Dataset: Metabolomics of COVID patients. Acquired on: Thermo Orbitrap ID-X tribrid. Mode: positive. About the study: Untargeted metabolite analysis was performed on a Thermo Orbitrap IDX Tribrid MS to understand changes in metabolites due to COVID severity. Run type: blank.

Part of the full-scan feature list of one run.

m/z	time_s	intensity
107.0494	255	4.2e5
74.0967	255	8.0e5
79.0215	255	6.0e5
123.0034	256	5.7e5
117.9714	257	7.3e5
152.9693	257	1.1e6
88.0760	257	6.6e5
72.9374	257	4.8e5
148.9759	257	2.7e5
106.9640	257	1.5e6
241.9542	259	4.6e5
106.9438	259	4.3e5
132.9585	259	1.9e6
88.0760	259	6.4e5
74.0967	260	7.5e5
79.0215	260	5.7e5
122.9750	261	2.3e5
131.0857	261	1.1e6
119.0857	262	1.3e6
116.9483	262	7.0e5
131.0857	263	1.1e6
88.9687	263	8.4e5
88.0760	263	6.0e5
205.0861	264	6.7e5
152.9693	265	1.1e6
79.0215	265	6.1e5
104.9636	266	3.0e6
131.0857	266	1.1e6
74.0967	266	7.9e5
122.9750	266	2.2e5
88.0760	266	6.6e5
104.9637	267	2.6e6
101.0086	267	5.1e5
134.9966	267	3.5e5
104.9484	268	1.1e6
135.9567	268	3.2e5
108.9594	269	6.0e5
132.9585	271	2.0e6
119.0857	271	1.3e6
108.9594	271	6.0e5
104.9636	271	2.9e6
166.9850	271	1.5e6
133.9663	271	1.2e6
116.9484	271	8.0e5
116.9596	271	4.1e5
148.9759	271	2.7e5
122.9750	271	2.3e5
101.0086	273	6.7e5
152.9693	273	1.2e6
148.9758	273	2.5e5
79.0215	273	5.8e5
104.9636	274	2.9e6
89.9613	274	7.9e5
74.0967	274	7.4e5
103.9558	274	6.0e5
102.9705	275	9.4e5
101.0086	275	7.4e5
106.9640	276	1.5e6
117.9713	276	8.1e5
116.9483	276	8.3e5
120.9795	276	7.2e5
122.9750	276	2.3e5
205.0861	277	6.7e5
117.9714	277	7.1e5
104.9636	277	2.8e6
148.9759	277	2.5e5
74.0967	278	7.8e5
101.0086	279	7.6e5
88.9687	279	7.8e5
70.9807	279	3.7e5
106.9640	280	1.6e6
108.9594	280	5.7e5
117.9714	280	7.5e5
101.0086	280	7.5e5
104.9483	283	1.2e6
104.9637	283	2.5e6
106.9640	283	1.6e6
101.0086	284	7.2e5
79.0215	284	5.6e5
70.9807	284	3.7e5
163.9791	284	2.2e5
72.9374	284	4.3e5
117.9714	285	7.9e5
122.9750	285	2.5e5
104.9636	286	2.7e6
131.9615	286	1.3e6
116.9596	286	4.5e5
106.9640	286	1.7e6
88.9687	286	9.2e5
116.9483	286	8.6e5
122.9750	286	2.9e5
104.9484	287	1.3e6
101.0086	287	8.4e5
74.0967	287	7.8e5
119.0857	287	1.2e6
106.9640	288	1.6e6
120.9795	288	7.2e5
76.9535	288	3.9e5
130.9654	288	1.1e6
104.9636	289	3.0e6
132.9585	289	1.9e6
108.9594	289	7.2e5
118.9640	289	4.4e5
152.9693	289	1.2e6
261.1311	290	2.9e5
106.9640	290	1.7e6
106.9438	290	4.9e5
134.9966	291	3.7e5
119.0857	292	1.1e6
161.9815	292	1.1e6
102.9705	292	8.3e5
122.9750	292	3.0e5
117.9714	293	7.7e5
171.1494	293	3.2e6
152.9693	293	1.3e6
74.0967	293	7.7e5
88.0760	293	6.1e5
166.9851	293	1.8e6
79.0215	293	5.0e5
70.9807	293	4.2e5
104.9484	294	1.2e6
205.0861	294	6.4e5
131.9615	294	1.4e6
88.9687	294	9.2e5
102.9705	294	7.6e5
102.9705	295	8.0e5
117.9714	296	7.1e5
104.9484	297	1.2e6
117.9714	297	7.5e5
102.9705	297	7.0e5
106.9640	298	1.6e6
152.9693	298	1.2e6
74.0967	299	7.7e5
102.9705	299	7.4e5
171.1494	299	3.2e6
166.9851	299	2.0e6
79.0215	299	5.0e5
115.0756	299	3.6e5
148.9759	299	2.4e5
149.9611	300	2.8e6
120.9795	300	1.0e6
88.9687	300	9.4e5
122.9750	300	3.7e5
130.9654	300	1.1e6
103.9558	300	5.6e5
106.9640	301	1.9e6
152.9693	301	1.2e6
101.0086	301	8.6e5
132.9585	302	1.9e6
70.9807	302	4.3e5
88.0760	302	5.5e5
84.9612	303	3.3e5
205.0861	304	6.4e5
149.9611	304	3.0e6
79.0215	304	5.1e5
203.0593	304	2.4e5
119.0857	305	1.0e6
104.9484	306	1.3e6
88.9687	306	8.8e5
101.0086	306	8.1e5
152.9693	307	1.2e6
120.9795	308	1.1e6
88.0760	308	5.9e5
119.0857	308	1.1e6
132.9585	308	2.1e6
166.9850	308	2.1e6
88.9687	309	1.0e6
127.0347	309	9.6e5
117.9714	309	8.1e5
108.9594	309	7.3e5
106.9640	310	1.8e6
171.1494	312	3.1e6
120.9795	312	1.1e6
88.0760	312	5.7e5
104.9636	312	2.9e6
149.9611	312	2.8e6
106.9640	312	1.9e6
104.9484	312	1.4e6
101.0086	312	7.6e5
117.9714	312	7.3e5
103.9558	312	5.4e5
125.0391	312	4.7e5
72.9374	312	3.5e5
102.9705	313	7.7e5
163.9805	313	2.3e5
119.0857	314	9.9e5
74.0967	314	7.1e5
130.9654	315	1.0e6
104.9484	316	1.3e6
88.9687	316	1.0e6
122.9750	316	3.9e5
106.9640	316	1.9e6
305.1574	316	2.4e5
152.9693	317	1.3e6
88.0760	317	5.6e5
205.0861	318	6.4e5
171.1494	318	3.1e6
102.9705	318	7.3e5
122.9750	318	4.2e5
134.9966	319	4.0e5
127.0347	320	1.1e6
119.0857	321	1.0e6
117.9714	321	8.0e5
88.0760	321	5.9e5
149.9611	321	2.7e6
123.0034	321	7.4e5
148.9759	322	2.2e5
131.9615	322	1.6e6
134.9966	322	4.0e5
106.9640	323	2.0e6
118.9640	323	6.7e5
152.9693	323	1.3e6
127.0347	323	1.1e6
101.0086	323	8.6e5
162.9916	323	3.7e5
132.9584	323	2.0e6
74.0967	323	7.1e5
205.0861	323	5.9e5
106.9640	324	1.9e6
104.9484	324	1.3e6
88.9687	324	1.1e6
191.9720	324	4.1e5
205.0861	326	5.9e5
152.9693	327	1.3e6
106.9640	327	2.0e6
104.9484	327	1.4e6
119.0857	327	1.1e6
117.9714	327	8.2e5
121.0078	327	3.7e5
70.9807	329	4.9e5
149.0123	329	4.3e5
149.9611	330	2.6e6
74.0967	330	7.5e5
205.0862	331	5.8e5
122.9750	331	4.6e5
163.9806	331	2.2e5
127.0347	331	1.2e6
70.9807	331	5.4e5
184.1227	331	2.5e5
104.9636	332	2.8e6
131.9616	332	1.6e6
166.9851	332	2.4e6
120.9795	332	1.4e6
161.9815	332	1.2e6
101.0086	332	7.3e5
173.0289	333	3.3e5
104.9484	334	1.4e6
116.9483	334	1.2e6
108.9594	334	8.4e5
103.9558	334	5.4e5
88.0760	334	5.7e5
90.9480	334	5.4e5
76.9535	334	3.9e5
106.9640	335	2.1e6
130.9654	335	1.0e6
70.9807	335	4.6e5
166.9851	336	2.4e6
117.9714	336	8.2e5
79.0215	337	4.9e5
134.9966	340	4.1e5
149.9611	340	2.6e6
127.0348	340	1.3e6
117.9714	340	8.5e5
102.9705	340	6.7e5
122.9750	340	5.5e5
106.9438	340	5.4e5
104.9484	341	1.5e6
119.0857	341	1.0e6
103.9558	341	5.5e5
88.9687	341	1.0e6
106.9640	341	2.0e6
166.9851	342	2.5e6
89.9613	342	9.8e5
171.1494	343	3.0e6
130.9654	343	1.0e6
74.0967	344	7.0e5
117.9714	344	8.3e5
205.0862	344	5.9e5
90.9480	344	5.3e5
132.9585	345	2.1e6
119.0857	345	9.0e5
101.0086	345	7.7e5
152.9693	345	1.3e6
102.9705	345	6.4e5
70.9807	345	5.2e5
136.9897	345	3.3e5
163.9806	345	2.3e5
103.9558	346	5.0e5
166.9851	346	2.6e6
106.9640	346	2.1e6
119.0857	346	8.9e5
117.9714	346	8.6e5
79.0215	346	4.4e5
152.9694	347	1.4e6
119.0857	348	9.2e5
205.0862	348	6.2e5
122.9750	348	5.2e5
131.9616	350	1.6e6
127.0348	350	1.4e6
163.9808	350	2.2e5
166.9851	351	2.6e6
149.9611	351	2.6e6
234.8842	351	3.9e5
134.9966	351	4.3e5
106.9640	352	2.0e6
116.9484	352	1.5e6
161.9815	352	1.2e6
149.9611	352	2.5e6
205.0862	352	5.7e5
79.0215	353	5.2e5
130.9654	354	1.0e6
344.2282	354	2.9e5
152.9694	355	1.5e6
88.9687	355	1.2e6
125.0391	355	7.4e5
349.1836	355	6.1e5
261.9086	355	2.7e5
327.2018	355	2.5e5
149.9612	355	2.4e6
120.9795	355	1.6e6
104.9484	355	1.5e6
108.9595	355	8.1e5
117.9714	355	8.1e5
74.0967	355	6.5e5
103.9558	355	5.0e5
101.0086	357	8.0e5
166.9851	357	2.9e6
123.0034	357	9.4e5
205.0862	357	5.8e5
70.9807	357	5.3e5
121.0078	357	5.0e5
104.9484	358	1.4e6
119.0858	358	8.9e5
122.9750	358	5.5e5
79.0215	358	4.6e5
133.9663	359	1.2e6
84.9608	359	3.4e5
163.9807	359	2.3e5
119.9870	359	3.0e5
144.9922	360	2.2e5
149.9611	360	2.4e6
84.9612	360	3.6e5
101.0086	361	8.5e5
104.9484	361	1.4e6
134.9967	361	3.8e5
122.9750	362	6.1e5
182.1905	363	4.6e5
362.7034	364	1.4e6
205.0862	364	6.2e5
104.9636	364	3.0e6
149.9611	364	2.4e6
127.0348	364	1.5e6
104.9484	364	1.4e6
152.9693	365	1.4e6
101.0086	365	8.2e5
120.0558	365	5.5e5
108.9594	366	8.7e5
106.9640	367	2.4e6
132.9585	367	2.4e6
131.9616	367	1.8e6
127.0347	367	1.6e6
70.9807	367	5.9e5
119.0857	367	9.3e5
125.0391	367	8.0e5
122.9750	367	5.9e5
106.9438	368	6.1e5
171.1494	368	2.7e6
205.0861	368	5.8e5
104.9484	370	1.5e6
133.9663	370	1.2e6
103.9558	370	5.4e5
149.9611	370	2.3e6
152.9693	370	1.5e6
120.9795	371	1.8e6
101.0086	371	9.1e5
122.9750	371	5.4e5
121.0078	371	5.4e5
74.0967	372	6.6e5
84.9609	372	3.0e5
132.9585	372	2.2e6
127.0347	372	1.6e6
106.9438	372	6.3e5
127.0347	374	1.6e6
86.9530	374	8.3e5
70.9807	374	5.6e5
173.9616	374	3.5e5
119.9870	374	3.3e5
131.9507	374	3.4e6
166.9851	374	3.0e6
149.9611	374	2.4e6
106.9640	374	2.3e6
89.9613	374	1.0e6
117.9714	374	8.2e5
163.0755	374	2.2e5
121.9874	375	4.8e5
118.9640	375	8.6e5
106.9640	376	2.4e6
127.0348	376	1.7e6
133.9663	376	1.2e6
122.9750	377	6.7e5
